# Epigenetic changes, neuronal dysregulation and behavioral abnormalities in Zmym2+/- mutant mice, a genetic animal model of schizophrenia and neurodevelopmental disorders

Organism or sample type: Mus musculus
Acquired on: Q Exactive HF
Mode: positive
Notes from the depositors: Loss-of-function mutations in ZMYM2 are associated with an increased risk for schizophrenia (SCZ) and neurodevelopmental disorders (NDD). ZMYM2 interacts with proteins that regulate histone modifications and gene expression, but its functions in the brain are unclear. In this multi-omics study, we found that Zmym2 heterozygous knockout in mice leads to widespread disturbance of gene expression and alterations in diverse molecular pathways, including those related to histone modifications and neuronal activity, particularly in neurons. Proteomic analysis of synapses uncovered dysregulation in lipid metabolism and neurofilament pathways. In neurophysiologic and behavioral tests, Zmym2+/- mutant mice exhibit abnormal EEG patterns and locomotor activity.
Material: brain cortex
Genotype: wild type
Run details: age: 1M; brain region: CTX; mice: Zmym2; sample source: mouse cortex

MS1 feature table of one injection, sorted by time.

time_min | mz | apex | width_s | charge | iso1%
7.66 | 165.114 | 5.1e5 | 7 | - | -
7.67 | 114.067 | 9.7e5 | 4 | - | -
7.67 | 100.076 | 1.9e6 | 6 | - | -
7.67 | 137.046 | 4.8e5 | 6 | 1 | 5
7.67 | 300.107 | 4.5e5 | 3 | 1 | 14
7.68 | 144.982 | 4.7e5 | 6 | - | -
7.68 | 143.154 | 2.9e5 | 6 | - | -
7.68 | 124.087 | 2.1e6 | 2 | - | -
7.68 | 590.322 | 4.4e5 | 4 | 1 | 34
7.68 | 371.036 | 2.5e5 | 5 | - | -
7.69 | 349.054 | 1.1e6 | 6 | 1 | 13
7.69 | 178.144 | 8.1e5 | 1 | - | -
7.69 | 568.340 | 1.5e6 | 5 | 1 | 34
7.69 | 114.066 | 1.2e6 | 3 | - | -
7.70 | 278.125 | 5.8e5 | 3 | 1 | 11
7.70 | 566.322 | 5.2e5 | 2 | 1 | 27
7.70 | 233.113 | 2.4e5 | 4 | - | -
7.70 | 130.050 | 1.1e6 | 1 | - | -
7.70 | 102.055 | 6.6e5 | 1 | - | -
7.70 | 192.024 | 4.1e5 | 2 | - | -
7.71 | 106.086 | 2.7e6 | 3 | 1 | 6
7.71 | 84.044 | 2.2e6 | 1 | - | -
7.71 | 178.144 | 1.4e6 | 3 | 1 | 10
7.72 | 522.356 | 3.5e6 | 3 | 1 | 26
7.72 | 100.076 | 1.8e6 | 6 | - | -
7.72 | 124.087 | 1.7e6 | 2 | - | -
7.72 | 198.185 | 1.3e6 | 6 | - | -
7.72 | 105.068 | 8.2e5 | 3 | - | -
7.72 | 606.296 | 7.2e5 | 2 | 1 | 37
7.72 | 550.387 | 4.5e5 | 3 | 1 | 30
7.72 | 80.050 | 3.1e5 | 3 | - | -
7.72 | 128.071 | 3.1e5 | 3 | - | -
7.72 | 179.982 | 9.0e5 | 1 | - | -
7.72 | 164.009 | 3.0e5 | 2 | - | -
7.72 | 118.123 | 2.3e5 | 4 | - | -
7.73 | 582.296 | 2.5e6 | 2 | 1 | 31
7.73 | 102.055 | 2.2e6 | 1 | 1 | 8
7.73 | 772.525 | 5.9e5 | 3 | 1 | 43
7.73 | 560.311 | 3.3e6 | 3 | 1 | 29
7.73 | 207.998 | 1.6e6 | 3 | 1 | 6
7.73 | 798.540 | 7.0e5 | 3 | 1 | 59
7.73 | 588.343 | 4.2e5 | 3 | 1 | 42
7.73 | 666.257 | 3.0e5 | 2 | 1 | 27
7.74 | 124.923 | 1.5e6 | 1 | - | -
7.74 | 644.272 | 4.7e5 | 2 | 1 | 34
7.74 | 387.010 | 2.7e5 | 3 | - | -
7.74 | 149.058 | 2.5e5 | 3 | - | -
7.74 | 393.007 | 2.5e5 | 3 | - | -
7.74 | 84.044 | 3.5e6 | 2 | 1 | 6
7.74 | 102.055 | 2.5e6 | 3 | 1 | 7
7.74 | 212.852 | 9.7e5 | 1 | - | -
7.74 | 208.884 | 8.6e5 | 1 | - | -
7.74 | 430.963 | 2.5e5 | 3 | - | -
7.74 | 105.074 | 3.4e6 | 2 | - | -
7.74 | 245.954 | 9.9e5 | 3 | 1 | 6
7.74 | 263.944 | 6.7e5 | 2 | - | -
7.75 | 446.937 | 1.8e6 | 3 | 1 | 13
7.75 | 120.066 | 1.1e6 | 3 | - | -
7.75 | 347.905 | 4.6e5 | 3 | - | -
7.75 | 371.025 | 3.1e5 | 2 | - | -
7.75 | 669.902 | 2.6e5 | 2 | - | -
7.75 | 408.981 | 2.1e6 | 3 | 1 | 13
7.75 | 568.854 | 6.3e5 | 2 | 1 | 11
7.76 | 195.977 | 1.6e6 | 3 | 1 | 5
7.76 | 484.893 | 1.0e6 | 3 | 1 | 12
7.76 | 329.915 | 4.8e5 | 4 | 1 | 12
7.76 | 359.905 | 4.1e5 | 5 | - | -
7.76 | 652.816 | 3.6e5 | 3 | - | -
7.77 | 429.851 | 2.1e6 | 4 | - | -
7.77 | 646.288 | 6.8e5 | 5 | 1 | 33
7.77 | 397.861 | 4.0e5 | 5 | - | -
7.78 | 513.812 | 1.6e6 | 4 | 1 | 9
7.78 | 597.774 | 1.2e6 | 3 | 1 | 12
7.78 | 431.849 | 8.2e5 | 4 | 1 | 11
7.78 | 214.850 | 7.4e5 | 2 | - | -
7.78 | 252.045 | 7.3e5 | 7 | 1 | 18
7.78 | 207.889 | 4.7e5 | 6 | - | -
7.78 | 681.734 | 5.3e5 | 3 | 1 | 18
7.78 | 765.695 | 3.3e5 | 3 | 1 | 22
7.78 | 374.808 | 2.7e6 | 5 | 1 | 5
7.78 | 542.732 | 2.6e6 | 4 | - | -
7.78 | 544.730 | 1.4e6 | 4 | - | -
7.78 | 626.692 | 9.3e5 | 4 | 1 | 11
7.78 | 294.843 | 8.1e5 | 5 | - | -
7.78 | 710.654 | 5.1e5 | 4 | 1 | 11
7.78 | 210.882 | 4.2e5 | 5 | - | -
7.78 | 546.728 | 3.0e5 | 4 | - | -
7.79 | 358.834 | 3.4e5 | 7 | - | -
7.79 | 126.921 | 3.0e5 | 6 | - | -
7.79 | 462.766 | 2.8e5 | 4 | - | -
7.79 | 149.064 | 1.2e6 | 1 | - | -
7.80 | 296.813 | 9.0e5 | 3 | - | -
7.80 | 190.912 | 4.6e5 | 9 | - | -
7.80 | 276.871 | 3.0e5 | 8 | - | -
7.80 | 174.896 | 3.3e6 | 3 | - | -
7.80 | 124.087 | 1.3e6 | 2 | - | -
7.80 | 564.323 | 3.3e5 | 5 | 1 | 30
7.80 | 433.846 | 3.2e5 | 5 | - | -
7.80 | 382.772 | 2.7e5 | 5 | - | -
7.80 | 601.769 | 2.7e5 | 4 | - | -
7.80 | 351.882 | 2.4e5 | 3 | - | -
7.81 | 296.813 | 9.8e5 | 3 | - | -
7.81 | 349.884 | 8.1e5 | 4 | - | -
7.81 | 183.960 | 6.0e5 | 4 | - | -
7.81 | 464.736 | 3.4e5 | 5 | - | -
7.81 | 517.808 | 2.8e5 | 4 | - | -
7.82 | 102.128 | 1.4e6 | 6 | - | -
7.82 | 274.873 | 1.2e6 | 6 | - | -
7.82 | 214.850 | 9.7e5 | 5 | - | -
7.82 | 265.923 | 7.2e5 | 4 | 1 | 6
7.82 | 442.796 | 2.8e5 | 7 | - | -
7.82 | 548.698 | 2.6e5 | 5 | - | -
7.82 | 174.896 | 3.4e6 | 1 | - | -
7.82 | 380.774 | 7.7e5 | 6 | - | -
7.82 | 176.894 | 5.0e5 | 8 | - | -
7.82 | 298.811 | 2.5e5 | 6 | - | -
7.83 | 181.962 | 3.2e6 | 2 | - | -
7.83 | 106.050 | 2.0e6 | 4 | 1 | 4
7.83 | 87.044 | 1.8e6 | 3 | - | -
7.83 | 130.050 | 1.5e6 | 4 | - | -
7.84 | 174.896 | 3.3e6 | 2 | - | -
7.84 | 124.087 | 1.7e6 | 2 | - | -
7.84 | 644.273 | 3.4e5 | 4 | - | -
7.84 | 207.998 | 2.4e5 | 8 | - | -
7.85 | 560.311 | 3.2e6 | 5 | 1 | 29
7.86 | 100.076 | 1.6e6 | 4 | - | -
7.86 | 320.075 | 1.4e6 | 4 | 1 | 13
7.86 | 158.027 | 4.0e5 | 33 | - | -
7.88 | 87.044 | 1.2e6 | 2 | - | -
7.88 | 282.120 | 1.1e6 | 4 | 1 | 13
7.88 | 196.170 | 7.1e5 | 3 | - | -
7.88 | 188.069 | 3.6e5 | 2 | - | -
7.88 | 144.982 | 3.7e5 | 7 | - | -
7.89 | 181.962 | 7.8e5 | 2 | - | -
7.89 | 124.087 | 1.7e6 | 5 | - | -
7.89 | 150.113 | 1.1e6 | 2 | - | -
7.90 | 118.087 | 1.4e6 | 2 | - | -
7.90 | 196.170 | 7.0e5 | 3 | - | -
7.90 | 150.113 | 1.2e6 | 3 | 1 | 6
7.91 | 188.069 | 6.0e5 | 2 | 1 | 8
7.91 | 114.067 | 6.0e5 | 2 | - | -
7.91 | 100.076 | 1.9e6 | 4 | - | -
7.91 | 165.132 | 1.3e6 | 3 | 1 | 4
7.91 | 165.967 | 5.2e5 | 1 | - | -
7.91 | 255.098 | 3.6e5 | 5 | 1 | 16
7.91 | 123.056 | 3.2e5 | 37 | - | -
7.91 | 520.340 | 2.7e5 | 5 | 1 | 32
7.91 | 86.096 | 2.4e5 | 3 | - | -
7.91 | 315.059 | 2.4e5 | 4 | 1 | 16
7.92 | 102.128 | 1.3e6 | 3 | - | -
7.92 | 118.087 | 1.7e6 | 3 | 1 | 6
7.93 | 124.923 | 6.5e5 | 3 | - | -
7.93 | 188.069 | 5.7e5 | 2 | - | -
7.93 | 618.257 | 1.2e6 | 6 | 1 | 28
7.93 | 277.103 | 7.2e5 | 5 | 1 | 12
7.94 | 122.925 | 3.0e6 | 1 | - | -
7.95 | 536.294 | 8.9e5 | 6 | 1 | 28
7.95 | 196.170 | 7.7e5 | 2 | - | -
7.95 | 518.322 | 4.4e5 | 6 | - | -
7.95 | 103.087 | 3.2e5 | 4 | - | -
7.95 | 536.303 | 4.1e5 | 6 | - | -
7.96 | 118.087 | 1.0e6 | 2 | - | -
7.96 | 165.967 | 2.1e6 | 4 | 1 | 4
7.96 | 130.050 | 8.8e5 | 1 | - | -
7.96 | 246.170 | 7.1e5 | 5 | 1 | 18
7.96 | 661.299 | 3.1e5 | 3 | 1 | 36
7.97 | 86.060 | 1.7e6 | 1 | - | -
7.97 | 124.087 | 1.6e6 | 2 | - | -
7.97 | 102.128 | 1.2e6 | 1 | - | -
7.97 | 761.588 | 3.3e5 | 16 | - | -
7.97 | 149.993 | 2.8e5 | 4 | - | -
7.97 | 100.076 | 1.8e6 | 2 | - | -
7.97 | 134.045 | 1.6e6 | 1 | - | -
7.97 | 84.044 | 4.7e5 | 2 | - | -
7.98 | 760.584 | 6.8e5 | 18 | - | -
7.98 | 84.911 | 4.9e5 | 1 | - | -
7.98 | 87.044 | 3.0e6 | 3 | - | -
7.98 | 384.003 | 4.8e5 | 4 | 1 | 15
7.98 | 734.570 | 4.3e5 | 16 | - | -
7.99 | 346.047 | 2.3e6 | 4 | 1 | 11
7.99 | 532.281 | 6.6e5 | 4 | 1 | 28
7.99 | 494.324 | 5.7e5 | 5 | 1 | 36
7.99 | 330.073 | 4.2e5 | 4 | 1 | 12
7.99 | 287.018 | 2.4e5 | 15 | - | -
7.99 | 102.128 | 1.2e6 | 2 | - | -
8.00 | 102.128 | 1.3e6 | 4 | - | -
8.01 | 124.087 | 1.8e6 | 5 | - | -
8.01 | 196.170 | 8.5e5 | 11 | - | -
8.01 | 88.039 | 5.3e5 | 2 | - | -
8.01 | 84.044 | 5.0e5 | 2 | - | -
8.01 | 116.035 | 5.0e5 | 2 | - | -
8.01 | 86.909 | 4.1e5 | 2 | - | -
8.02 | 100.076 | 1.9e6 | 4 | - | -
8.02 | 132.066 | 3.1e5 | 1 | - | -
8.02 | 84.911 | 1.0e6 | 4 | - | -
8.02 | 130.050 | 8.3e5 | 4 | - | -
8.03 | 349.001 | 2.9e5 | 15 | - | -
8.04 | 116.035 | 6.6e5 | 2 | - | -
8.04 | 84.044 | 4.0e5 | 1 | - | -
8.04 | 118.061 | 3.0e5 | 4 | - | -
